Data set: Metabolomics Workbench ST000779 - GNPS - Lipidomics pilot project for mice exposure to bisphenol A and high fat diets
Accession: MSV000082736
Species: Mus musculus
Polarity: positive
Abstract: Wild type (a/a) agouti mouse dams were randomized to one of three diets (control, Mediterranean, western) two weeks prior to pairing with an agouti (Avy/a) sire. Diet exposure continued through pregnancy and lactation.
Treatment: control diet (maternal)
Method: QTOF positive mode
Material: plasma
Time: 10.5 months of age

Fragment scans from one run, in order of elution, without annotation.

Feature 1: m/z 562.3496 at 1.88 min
562.3453(98) 503.2731(56) 361.2065(4) 343.1963(100) 104.1071(5)

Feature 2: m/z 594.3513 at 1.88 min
594.3569(100) 562.3325(70) 535.2800(27) 503.2746(21) 343.1936(14) 184.0726(7) 104.1074(2)

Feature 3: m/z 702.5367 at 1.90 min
702.5377(100) 685.5114(2) 658.5124(25) 658.2234(1) 617.1793(2) 503.3057(18) 459.2808(6) 415.2536(1) 221.1379(1) 177.1115(3) 133.0856(1) 89.0603(1)

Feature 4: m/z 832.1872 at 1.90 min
832.1897(100) 702.5378(39) 702.4329(1) 656.1697(17) 638.1594(7) 626.1608(1) 594.1698(4) 521.1405(3) 503.3064(6)

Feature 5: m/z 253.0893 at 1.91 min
253.0896(8) 217.0180(18) 195.0364(100) 116.9679(37) 59.0637(45)

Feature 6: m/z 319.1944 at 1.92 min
319.1945(100) 298.2721(10) 253.0882(3) 239.0942(1) 221.0831(1) 217.0177(3) 195.0352(28) 153.0219(1) 56.9674(1)

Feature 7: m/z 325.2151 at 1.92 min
325.2120(97) 319.1944(100) 298.2709(6) 195.0359(11)

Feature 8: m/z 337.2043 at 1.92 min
337.2060(50) 325.3617(3) 325.2140(100) 319.1940(62) 195.0361(4) 152.0977(4) 151.0966(5) 143.1546(3)

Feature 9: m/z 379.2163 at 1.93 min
379.2182(3) 337.2056(46) 325.2126(30) 319.1944(100) 149.0223(7)

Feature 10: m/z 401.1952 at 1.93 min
401.1963(49) 383.3165(4) 379.2273(4) 377.2348(3) 351.2204(4) 337.2060(50) 325.2111(16) 319.1952(100)

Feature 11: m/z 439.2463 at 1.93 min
439.2480(10) 401.1973(48) 383.3213(6) 379.2506(5) 379.2187(9) 337.2054(50) 325.2045(5) 320.1995(3) 319.1947(100) 285.1741(3)

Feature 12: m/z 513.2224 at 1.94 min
513.2231(58) 482.3607(100) 480.3452(8) 480.3087(4) 319.1939(7) 250.9932(4) 232.9824(6) 184.0722(11)

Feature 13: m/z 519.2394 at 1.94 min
519.2426(15) 513.3647(47) 513.2231(93) 495.3520(4) 482.3599(100) 482.3153(4) 480.3504(6) 480.3220(4) 460.2526(8) 337.2059(7) 325.2115(20) 319.1938(13) 269.0043(14) 250.9925(10) 239.0006(21) 232.9840(4) 217.0181(7) 186.0771(4) 184.0717(6) 148.8867(4)

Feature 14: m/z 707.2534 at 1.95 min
707.2513(24) 614.4832(100) 614.1813(15) 555.1672(4) 513.2239(4) 445.0219(11) 427.0108(14) 415.2538(29)

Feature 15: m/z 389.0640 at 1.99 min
389.0646(3) 371.0545(15) 195.0362(100) 116.9683(12)

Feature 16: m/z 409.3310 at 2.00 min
409.3345(17) 389.0651(4) 371.0559(22) 195.0363(100) 165.0903(4) 151.0751(4)

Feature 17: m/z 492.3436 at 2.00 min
492.3448(100) 475.3075(3) 433.2729(7) 409.3338(39) 391.3197(6) 389.0656(5) 371.0532(18) 363.1764(6) 335.2624(3) 321.2422(6) 293.2100(4) 279.1932(3) 251.2066(3) 251.1599(4) 247.1697(4) 235.1734(2) 229.1596(3) 219.1333(4) 215.1466(4) 205.1228(3) 195.0359(54) 191.1054(8) 179.1074(3) 177.0918(9) 165.0912(5) 163.0765(6) 163.0174(3) 151.0749(5)

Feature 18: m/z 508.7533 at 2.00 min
492.3499(100) 492.2945(4) 475.3023(5) 448.9962(7) 433.2660(4) 409.3343(18) 389.0668(3) 371.0558(15) 363.1719(5) 307.1099(3) 297.2517(5) 237.1492(3) 195.0361(20)

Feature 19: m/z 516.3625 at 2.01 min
516.3654(42) 510.3573(55) 492.3457(26) 457.2911(17) 433.2749(4) 327.2920(16) 184.0738(100) 166.0635(3)

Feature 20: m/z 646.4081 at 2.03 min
646.4115(48) 608.3251(100) 570.4575(13) 548.3029(10) 492.2772(9) 463.2126(4) 433.2040(4) 371.2296(3) 184.0727(16)

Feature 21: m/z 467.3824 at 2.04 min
467.3830(83) 414.3556(20) 273.0211(8) 195.0373(15) 59.9645(4) 59.0625(100)

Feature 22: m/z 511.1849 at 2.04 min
493.3498(51) 492.3467(3) 328.2941(6) 185.0764(27) 184.0735(100) 105.1107(5) 104.1077(20) 86.0975(3)

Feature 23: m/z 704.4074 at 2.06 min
531.3865(21) 531.2759(4) 511.3595(8) 510.3570(100) 492.3497(5) 184.0732(8)

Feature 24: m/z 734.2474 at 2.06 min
734.2553(7) 704.3876(10) 674.2307(22) 616.1786(100) 510.3571(56)

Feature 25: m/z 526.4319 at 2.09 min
526.4316(100) 509.4044(12) 509.1847(13) 487.3619(33) 482.4050(5) 453.1221(5) 327.2022(49) 283.1753(3) 239.1486(2) 223.0518(2) 221.1381(2) 177.1123(5) 133.0861(5) 89.0612(4)

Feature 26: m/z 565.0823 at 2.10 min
565.0825(7) 526.4317(30) 509.4074(3) 509.1868(4) 371.0547(100) 329.0074(13) 327.2025(10) 310.9976(4) 195.0358(25)

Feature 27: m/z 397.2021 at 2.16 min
397.2031(22) 394.3538(29) 377.3287(73) 311.0170(5) 296.2004(4) 269.0059(4) 263.1281(6) 250.9934(3) 195.1226(100) 177.1122(4) 151.0964(4) 135.0784(3) 119.0855(13)

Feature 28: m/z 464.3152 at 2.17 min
464.3153(13) 446.3347(3) 443.3351(100) 438.3809(26) 421.3523(17) 239.1490(18)

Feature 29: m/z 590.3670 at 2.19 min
576.4058(4) 576.3326(32) 548.3597(17) 548.3002(7) 536.3696(3) 531.2742(100) 489.2905(5) 489.2219(7) 411.1781(5) 397.2006(9) 263.1284(10) 60.0663(6) 59.0638(54)

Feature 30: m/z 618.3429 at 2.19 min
618.3442(20) 615.4808(3) 615.3572(3) 615.1818(16) 590.3301(100) 576.3272(5) 559.1668(7) 556.1711(3) 531.2735(15) 195.0347(5)

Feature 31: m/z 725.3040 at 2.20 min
725.3067(57) 618.3410(10) 618.1832(40) 615.1903(5) 590.3298(30) 559.1704(6) 531.2739(10) 195.0359(100)

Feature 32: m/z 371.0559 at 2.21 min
371.0551(90) 355.2832(96) 355.0743(3) 353.0502(4) 337.2746(49) 336.2294(4) 331.2170(10) 329.0089(20) 327.2240(4) 314.2053(5) 313.2062(58) 310.9999(9) 295.1973(15) 268.9491(7) 263.2360(63) 245.2274(40) 237.0827(3) 195.0354(100) 189.1682(5) 177.1645(3) 175.1474(4) 163.1472(4) 161.1319(6) 159.0163(4) 116.9672(12)

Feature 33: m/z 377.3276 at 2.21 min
371.0540(33) 355.3150(4) 355.2815(20) 337.2726(13) 336.2198(10) 331.2158(13) 329.0080(7) 313.2046(100) 310.9981(4) 295.1943(95) 268.9511(5) 263.2378(14) 245.2264(6) 195.1217(11) 195.0354(24)

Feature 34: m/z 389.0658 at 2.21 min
389.0637(5) 377.2670(13) 371.0547(19) 313.2056(13) 295.1931(5) 195.0354(100) 116.9675(12)

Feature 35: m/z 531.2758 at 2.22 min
531.2742(100) 490.2263(6) 472.3102(3) 411.1810(7) 397.2020(7) 393.3022(1) 393.2168(1) 393.0450(2) 389.0664(2) 377.2662(2) 371.0543(6) 342.3080(2) 313.2071(2) 307.1191(5) 279.1191(1) 263.1273(5) 250.9957(1) 243.1000(2) 237.1616(1) 235.1470(3) 232.9818(1) 195.0356(16) 157.1004(1) 135.0788(1) 133.0639(9) 119.0847(28)

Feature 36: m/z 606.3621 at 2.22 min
606.3677(12) 604.3107(13) 553.2562(100) 546.3530(28) 531.3830(7) 531.2769(50) 487.2770(9) 412.0526(5) 411.1807(3) 411.0466(3) 397.1988(4) 341.3060(4) 218.0220(3) 217.0172(5) 184.0718(3)

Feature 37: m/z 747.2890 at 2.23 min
747.2884(8) 606.3688(17) 606.3082(6) 604.3105(8) 588.0585(4) 553.2551(100) 546.3582(21) 531.3786(3) 531.2763(25) 487.2794(9) 472.3143(3) 412.0461(6) 411.1841(3) 218.0204(6) 217.0179(6) 184.0736(4)

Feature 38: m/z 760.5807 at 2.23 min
760.5790(100) 747.4594(7) 747.3045(6) 747.2723(3) 606.3608(5) 606.3160(4) 604.3153(7) 553.2574(84) 551.4963(3) 547.3347(11) 546.3539(13) 531.3826(5) 531.2751(13) 487.2873(5) 217.0171(3) 184.0732(4) 177.1118(4)

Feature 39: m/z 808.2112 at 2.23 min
808.2086(100) 760.5792(96) 747.4687(4) 616.1752(4) 614.1808(88) 606.3608(4) 553.2565(36) 547.3373(15) 546.3519(37) 531.2786(8) 487.2784(10) 184.0705(3)

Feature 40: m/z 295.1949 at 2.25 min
295.1955(100) 237.0835(30) 217.0184(70) 195.0359(30) 116.9678(4) 101.1082(3)

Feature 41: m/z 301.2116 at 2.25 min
301.2117(100) 295.1963(69) 294.9963(3) 237.0833(38) 217.0183(57) 215.0951(3) 195.0343(37)

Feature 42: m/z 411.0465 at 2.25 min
411.0475(16) 313.2054(11) 301.2130(6) 217.0184(100)

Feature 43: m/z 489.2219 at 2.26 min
489.2265(100) 435.3858(8) 411.0463(20) 377.2020(2) 313.2070(6) 294.9930(5) 269.0059(9) 250.9943(16) 232.9840(22) 217.0184(75) 195.0332(2) 148.8904(9)

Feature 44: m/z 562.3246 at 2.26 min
562.3278(48) 546.3555(100) 503.2539(9) 487.2835(58) 341.3068(32) 146.9819(6)

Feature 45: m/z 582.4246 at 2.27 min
582.4255(10) 562.3267(28) 546.3555(30) 524.3732(100) 506.3623(4) 503.2558(6) 487.2824(12) 184.0737(46)

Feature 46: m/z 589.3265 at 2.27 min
589.3284(94) 582.4233(7) 562.3297(20) 546.3547(18) 524.3738(100) 506.3640(5) 503.2514(5) 487.2802(6) 395.0738(9) 201.0444(3) 184.0733(35) 59.0635(16)

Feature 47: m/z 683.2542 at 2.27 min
683.2565(67) 672.5291(100) 672.4266(7) 614.1859(4) 589.4306(3) 589.3284(18) 524.3746(10) 459.2817(19) 445.0240(32) 427.0137(38) 324.9096(4)

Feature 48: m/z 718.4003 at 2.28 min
718.4050(18) 716.5544(90) 683.2557(31) 672.5289(33) 589.3279(5) 524.3737(100) 506.3658(4) 503.3077(15) 459.2839(6) 445.0247(34) 427.0137(5) 360.9295(3) 184.0731(28)

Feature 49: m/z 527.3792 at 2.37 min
527.3823(100) 525.7211(1) 509.3711(8) 508.3687(2) 507.3693(1) 187.0817(1) 186.0790(7) 185.0775(6) 184.0744(10) 105.1117(1) 104.1087(2)

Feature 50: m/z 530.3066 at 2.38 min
528.3864(10) 527.3826(100) 509.3739(12) 471.3077(41) 427.2797(4) 341.3058(3) 184.0737(3) 161.0196(3) 104.1077(3)

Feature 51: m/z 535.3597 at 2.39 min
530.3796(100) 529.3817(3) 528.3866(4) 527.3820(48) 524.3712(10) 509.3676(4) 508.3232(5) 506.3616(16) 490.3134(4) 487.2800(5) 471.3073(48) 427.2823(6) 341.3069(10) 184.0731(3) 104.1085(6)
